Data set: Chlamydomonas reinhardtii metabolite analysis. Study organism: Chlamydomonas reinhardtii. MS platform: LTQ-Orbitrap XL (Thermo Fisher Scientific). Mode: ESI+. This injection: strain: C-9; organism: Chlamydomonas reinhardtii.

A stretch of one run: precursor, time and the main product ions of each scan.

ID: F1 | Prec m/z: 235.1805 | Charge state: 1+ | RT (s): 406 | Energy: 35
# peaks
86.0964 : 100%

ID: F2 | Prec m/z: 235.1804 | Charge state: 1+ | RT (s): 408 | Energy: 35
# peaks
86.0964 : 100%

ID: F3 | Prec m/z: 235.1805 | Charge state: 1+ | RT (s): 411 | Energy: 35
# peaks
86.0964 : 100%

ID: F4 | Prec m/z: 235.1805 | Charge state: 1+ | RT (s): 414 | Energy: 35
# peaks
86.0964 : 100%

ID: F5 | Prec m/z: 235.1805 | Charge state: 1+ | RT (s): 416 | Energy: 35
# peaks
86.0964 : 100%

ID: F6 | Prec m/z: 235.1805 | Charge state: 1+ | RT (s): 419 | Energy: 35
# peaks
86.0964 : 100%

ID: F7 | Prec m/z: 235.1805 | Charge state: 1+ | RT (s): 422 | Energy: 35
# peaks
86.0964 : 100%

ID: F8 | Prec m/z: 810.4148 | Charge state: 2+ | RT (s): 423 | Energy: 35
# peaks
736.3823 : 100%
679.8401 : 70%
736.8828 : 67%
680.3417 : 53%
1164.5914 : 33%
737.3848 : 24%
665.8423 : 22%
1165.5963 : 22%
666.3438 : 19%
680.8422 : 19%
722.3846 : 16%
1221.6128 : 15%
1065.5233 : 15%
787.9049 : 15%

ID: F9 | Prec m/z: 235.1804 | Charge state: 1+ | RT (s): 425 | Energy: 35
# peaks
86.0964 : 100%

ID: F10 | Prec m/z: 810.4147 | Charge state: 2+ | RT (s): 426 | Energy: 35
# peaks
736.3823 : 100%
679.8401 : 82%
736.8828 : 75%
680.3417 : 64%
1164.5916 : 41%
737.3849 : 30%
665.8424 : 29%
1165.5961 : 25%
666.3438 : 23%
680.8423 : 23%
1221.6134 : 21%
722.3848 : 20%
1065.5236 : 18%
722.8865 : 15%

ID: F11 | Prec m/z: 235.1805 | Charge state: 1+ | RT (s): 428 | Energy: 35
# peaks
86.0964 : 100%

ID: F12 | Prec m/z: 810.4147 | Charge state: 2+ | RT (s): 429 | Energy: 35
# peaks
736.3823 : 100%
679.8400 : 72%
736.8828 : 71%
680.3417 : 54%
1164.5913 : 33%
737.3850 : 26%
665.8423 : 23%
1165.5958 : 22%
666.3438 : 19%
680.8420 : 18%
722.3843 : 17%
1221.6130 : 16%
787.9050 : 16%
1065.5227 : 14%

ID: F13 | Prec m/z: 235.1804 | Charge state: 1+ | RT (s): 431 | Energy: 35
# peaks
86.0964 : 100%

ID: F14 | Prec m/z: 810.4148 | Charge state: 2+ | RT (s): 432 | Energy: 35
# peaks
736.3821 : 100%
679.8398 : 70%
736.8826 : 70%
680.3416 : 54%
1164.5911 : 35%
737.3848 : 24%
665.8419 : 23%
1165.5955 : 21%
680.8422 : 19%
666.3437 : 17%
722.3843 : 17%
787.9050 : 16%
1221.6134 : 15%
1065.5226 : 14%

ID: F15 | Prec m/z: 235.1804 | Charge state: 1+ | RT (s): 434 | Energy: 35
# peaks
86.0964 : 100%

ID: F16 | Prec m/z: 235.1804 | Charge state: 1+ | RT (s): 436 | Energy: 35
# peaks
86.0964 : 100%

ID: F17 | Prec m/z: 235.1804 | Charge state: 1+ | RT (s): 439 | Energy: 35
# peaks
86.0964 : 100%

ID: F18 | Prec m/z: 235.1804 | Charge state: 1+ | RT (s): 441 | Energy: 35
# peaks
86.0964 : 100%

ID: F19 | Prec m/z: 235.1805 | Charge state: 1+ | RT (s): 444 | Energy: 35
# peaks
86.0964 : 100%

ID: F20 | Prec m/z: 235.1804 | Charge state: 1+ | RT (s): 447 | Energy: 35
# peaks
86.0964 : 100%

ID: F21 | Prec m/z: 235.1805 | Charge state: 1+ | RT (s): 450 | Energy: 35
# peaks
86.0964 : 100%

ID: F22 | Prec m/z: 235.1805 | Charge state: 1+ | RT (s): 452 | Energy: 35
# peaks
86.0964 : 100%

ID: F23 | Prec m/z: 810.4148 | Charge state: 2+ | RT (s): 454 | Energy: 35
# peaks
736.3820 : 100%
736.8824 : 71%
679.8398 : 69%
680.3414 : 53%
1164.5913 : 33%
737.3845 : 26%
665.8419 : 22%
1165.5948 : 21%
680.8419 : 18%
666.3434 : 18%
722.3841 : 16%
787.9048 : 15%
1221.6128 : 15%
722.8859 : 14%

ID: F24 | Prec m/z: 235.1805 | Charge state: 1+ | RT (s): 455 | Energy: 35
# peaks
86.0964 : 100%

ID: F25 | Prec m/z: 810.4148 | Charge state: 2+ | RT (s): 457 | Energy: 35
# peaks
736.3821 : 100%
679.8398 : 71%
736.8826 : 69%
680.3414 : 54%
1164.5912 : 34%
737.3846 : 24%
665.8422 : 23%
1165.5956 : 20%
680.8420 : 19%
666.3434 : 18%
722.3846 : 18%
1221.6127 : 16%
787.9046 : 15%
1065.5229 : 14%

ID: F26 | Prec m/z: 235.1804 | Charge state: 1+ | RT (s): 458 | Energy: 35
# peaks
86.0964 : 100%

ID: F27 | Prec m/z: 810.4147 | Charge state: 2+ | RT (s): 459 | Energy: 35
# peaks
736.3819 : 100%
679.8397 : 70%
736.8824 : 67%
680.3414 : 53%
1164.5911 : 33%
737.3845 : 24%
665.8420 : 23%
1165.5952 : 21%
680.8420 : 19%
666.3432 : 18%
722.3837 : 17%
787.9042 : 16%
1221.6132 : 15%
722.8857 : 14%

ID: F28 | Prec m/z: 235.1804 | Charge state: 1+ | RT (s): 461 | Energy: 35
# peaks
86.0964 : 100%

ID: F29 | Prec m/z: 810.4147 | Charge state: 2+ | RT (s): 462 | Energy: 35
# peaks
736.3821 : 100%
679.8398 : 73%
736.8826 : 69%
680.3416 : 56%
1164.5917 : 35%
737.3846 : 25%
665.8421 : 24%
1165.5952 : 23%
680.8420 : 20%
666.3436 : 19%
722.3845 : 18%
1221.6128 : 17%
787.9049 : 16%
1065.5223 : 15%

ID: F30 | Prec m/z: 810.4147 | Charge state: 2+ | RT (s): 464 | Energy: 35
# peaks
736.3824 : 100%
679.8401 : 83%
736.8829 : 77%
680.3418 : 64%
1164.5918 : 41%
737.3847 : 30%
665.8425 : 30%
1165.5962 : 26%
680.8423 : 24%
666.3438 : 23%
1221.6139 : 23%
722.3848 : 20%
1065.5236 : 18%
722.8864 : 16%

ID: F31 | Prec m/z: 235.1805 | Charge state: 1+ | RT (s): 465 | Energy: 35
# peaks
86.0964 : 100%

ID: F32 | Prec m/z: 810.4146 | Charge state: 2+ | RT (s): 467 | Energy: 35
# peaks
736.3824 : 100%
679.8401 : 71%
736.8828 : 67%
680.3417 : 55%
1164.5917 : 34%
737.3846 : 25%
665.8422 : 23%
1165.5957 : 21%
680.8420 : 19%
666.3439 : 18%
722.3845 : 16%
1221.6133 : 16%
787.9050 : 15%
1065.5233 : 14%

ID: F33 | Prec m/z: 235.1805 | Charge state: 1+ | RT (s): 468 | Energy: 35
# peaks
86.0964 : 100%

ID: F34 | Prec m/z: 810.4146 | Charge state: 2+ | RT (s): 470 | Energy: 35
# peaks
736.3822 : 100%
679.8399 : 80%
736.8828 : 73%
680.3417 : 59%
1164.5913 : 39%
737.3846 : 28%
665.8423 : 28%
1165.5957 : 25%
666.3436 : 22%
680.8419 : 22%
1221.6133 : 19%
722.3846 : 19%
1065.5229 : 16%
722.8863 : 16%

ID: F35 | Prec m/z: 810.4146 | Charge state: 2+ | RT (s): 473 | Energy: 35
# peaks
736.3825 : 100%
679.8402 : 82%
736.8830 : 74%
680.3420 : 63%
1164.5918 : 41%
665.8426 : 30%
737.3848 : 30%
1165.5959 : 26%
666.3438 : 23%
1221.6140 : 23%
680.8425 : 22%
722.3846 : 20%
1065.5237 : 18%
722.8868 : 16%

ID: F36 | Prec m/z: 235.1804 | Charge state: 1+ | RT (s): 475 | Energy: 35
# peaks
86.0964 : 100%

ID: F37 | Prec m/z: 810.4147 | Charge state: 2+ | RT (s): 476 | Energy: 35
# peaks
736.3820 : 100%
679.8399 : 73%
736.8826 : 69%
680.3416 : 56%
1164.5912 : 33%
737.3844 : 24%
665.8422 : 22%
1165.5952 : 20%
680.8420 : 19%
666.3434 : 18%
787.9042 : 17%
722.3840 : 16%
1221.6132 : 15%
1065.5233 : 14%

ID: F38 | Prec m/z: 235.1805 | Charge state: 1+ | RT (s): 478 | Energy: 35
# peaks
86.0964 : 100%

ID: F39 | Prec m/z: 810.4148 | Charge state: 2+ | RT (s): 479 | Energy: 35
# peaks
736.3820 : 100%
679.8399 : 71%
736.8826 : 70%
680.3415 : 54%
1164.5916 : 34%
737.3845 : 25%
665.8423 : 23%
1165.5955 : 21%
680.8420 : 18%
666.3433 : 18%
722.3844 : 17%
787.9049 : 16%
1221.6132 : 15%
722.8864 : 14%

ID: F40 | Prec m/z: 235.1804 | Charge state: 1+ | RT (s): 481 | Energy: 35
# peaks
86.0964 : 100%

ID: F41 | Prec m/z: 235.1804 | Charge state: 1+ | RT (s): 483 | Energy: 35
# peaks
86.0964 : 100%

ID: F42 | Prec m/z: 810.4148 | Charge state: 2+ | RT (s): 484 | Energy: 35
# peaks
736.3822 : 100%
679.8399 : 73%
736.8826 : 69%
680.3416 : 56%
1164.5913 : 33%
737.3846 : 25%
665.8423 : 22%
1165.5953 : 22%
680.8422 : 19%
666.3436 : 19%
722.3845 : 16%
787.9050 : 16%
1221.6128 : 16%
1065.5232 : 15%

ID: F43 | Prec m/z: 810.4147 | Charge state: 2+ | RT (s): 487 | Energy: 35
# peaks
736.3823 : 100%
736.8828 : 72%
679.8401 : 71%
680.3417 : 56%
1164.5917 : 34%
737.3848 : 25%
665.8425 : 23%
1165.5955 : 21%
680.8420 : 20%
666.3440 : 19%
722.3846 : 17%
787.9047 : 16%
1221.6130 : 16%
1065.5237 : 14%

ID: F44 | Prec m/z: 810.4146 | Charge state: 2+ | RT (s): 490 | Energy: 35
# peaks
736.3821 : 100%
679.8398 : 75%
736.8825 : 72%
680.3416 : 60%
1164.5913 : 37%
665.8423 : 27%
737.3846 : 26%
1165.5951 : 24%
680.8422 : 21%
666.3434 : 21%
1221.6124 : 19%
722.3845 : 19%
1065.5232 : 16%
787.9045 : 16%

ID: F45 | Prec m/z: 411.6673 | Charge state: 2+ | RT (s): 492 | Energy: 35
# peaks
381.6567 : 100%
382.1578 : 47%
382.6582 : 12%
395.6540 : 9%
396.1554 : 4%

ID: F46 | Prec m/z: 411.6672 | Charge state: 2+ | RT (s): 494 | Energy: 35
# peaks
381.6566 : 100%
382.1577 : 47%
382.6580 : 13%
395.6539 : 8%
396.1554 : 4%

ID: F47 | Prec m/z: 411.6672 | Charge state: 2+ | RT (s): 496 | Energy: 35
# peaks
381.6568 : 100%
382.1579 : 48%
382.6584 : 10%
395.6540 : 10%
396.1554 : 3%

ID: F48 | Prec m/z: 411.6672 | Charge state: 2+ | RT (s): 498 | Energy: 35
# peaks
381.6567 : 100%
382.1578 : 48%
382.6581 : 13%
395.6539 : 8%
396.1553 : 4%

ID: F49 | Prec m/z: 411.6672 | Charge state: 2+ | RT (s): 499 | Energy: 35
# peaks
381.6567 : 100%
382.1578 : 47%
382.6581 : 15%
395.6539 : 9%
396.1552 : 4%

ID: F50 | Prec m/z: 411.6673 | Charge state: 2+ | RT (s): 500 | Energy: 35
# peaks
381.6567 : 100%
382.1578 : 47%
382.6582 : 13%
395.6539 : 9%
396.1553 : 4%

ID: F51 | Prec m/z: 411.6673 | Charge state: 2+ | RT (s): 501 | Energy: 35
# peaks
381.6567 : 100%
382.1578 : 48%
382.6581 : 15%
395.6539 : 9%
396.1553 : 4%

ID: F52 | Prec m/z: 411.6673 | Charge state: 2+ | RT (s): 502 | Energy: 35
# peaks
381.6568 : 100%
382.1578 : 48%
382.6582 : 11%
395.6540 : 10%
396.1555 : 4%

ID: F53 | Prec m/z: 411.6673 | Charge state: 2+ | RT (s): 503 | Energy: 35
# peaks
381.6567 : 100%
382.1579 : 47%
382.6582 : 15%
395.6540 : 9%
396.1553 : 4%

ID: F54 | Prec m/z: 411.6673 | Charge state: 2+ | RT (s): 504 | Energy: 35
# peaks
381.6568 : 100%
382.1578 : 47%
382.6582 : 13%
395.6540 : 9%
396.1554 : 4%

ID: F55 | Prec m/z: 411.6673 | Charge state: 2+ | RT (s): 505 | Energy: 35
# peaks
381.6567 : 100%
382.1578 : 47%
382.6581 : 14%
395.6539 : 9%
396.1554 : 4%

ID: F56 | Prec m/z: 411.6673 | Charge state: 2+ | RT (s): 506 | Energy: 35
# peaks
381.6567 : 100%
382.1578 : 47%
382.6581 : 13%
395.6539 : 8%
396.1553 : 4%

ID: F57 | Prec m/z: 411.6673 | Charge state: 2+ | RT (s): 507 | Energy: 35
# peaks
381.6567 : 100%
382.1578 : 46%
382.6581 : 15%
395.6539 : 9%
396.1554 : 4%

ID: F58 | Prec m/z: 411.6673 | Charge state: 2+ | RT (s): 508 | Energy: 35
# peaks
381.6567 : 100%
382.1578 : 47%
382.6580 : 13%
395.6539 : 8%
396.1553 : 4%

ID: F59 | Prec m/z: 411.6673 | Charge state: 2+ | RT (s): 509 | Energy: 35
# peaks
381.6567 : 100%
382.1578 : 47%
382.6582 : 14%
395.6539 : 9%
396.1553 : 4%

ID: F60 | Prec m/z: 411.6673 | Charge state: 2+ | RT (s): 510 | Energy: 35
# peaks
381.6567 : 100%
382.1578 : 47%
382.6581 : 12%
395.6539 : 8%
396.1553 : 4%
